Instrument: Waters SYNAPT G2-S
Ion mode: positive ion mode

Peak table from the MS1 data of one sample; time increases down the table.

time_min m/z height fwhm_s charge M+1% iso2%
19.25 294.694 3.3e2 1 - - -
19.25 552.386 3.0e2 2 - - -
19.25 397.297 4.7e2 5 - - -
19.25 503.322 4.1e2 5 - - -
19.25 452.316 3.5e2 1 - - -
19.25 451.819 3.4e2 4 - - -
19.26 279.094 5.8e2 4 - - -
19.26 388.254 5.4e2 4 - - -
19.26 544.302 3.8e2 2 - - -
19.27 181.171 4.8e2 5 - - -
19.27 195.187 4.5e2 3 - - -
19.27 270.316 3.1e2 6 - - -
19.27 396.260 3.0e2 2 - - -
19.27 549.332 5.7e2 2 - - -
19.27 545.345 5.5e2 2 - - -
19.27 382.290 3.8e2 10 - - -
19.27 444.352 3.9e2 12 - - -
19.28 195.185 5.2e2 3 - - -
19.28 332.228 3.9e2 4 - - -
19.28 351.337 3.8e2 7 - - -
19.28 240.232 3.4e2 7 - - -
19.28 507.344 4.0e2 3 - - -
19.28 616.466 3.1e2 6 - - -
19.28 329.252 5.1e2 5 - - -
19.29 382.304 4.2e2 3 - - -
19.29 426.080 3.6e2 5 - - -
19.29 356.076 3.8e2 2 - - -
19.30 444.349 4.5e2 3 - - -
19.30 369.287 3.1e2 2 - - -
19.30 327.338 5.8e2 10 - - -
19.30 507.318 3.7e2 2 - - -
19.30 536.879 3.0e2 7 - - -
19.30 159.971 4.4e2 2 - - -
19.30 368.261 3.8e2 2 - - -
19.30 564.328 3.5e2 1 - - -
19.31 336.347 3.4e2 10 - - -
19.31 363.289 3.2e2 1 - - -
19.31 490.405 5.1e2 3 - - -
19.31 474.324 5.0e2 4 - - -
19.31 337.357 4.0e2 4 - - -
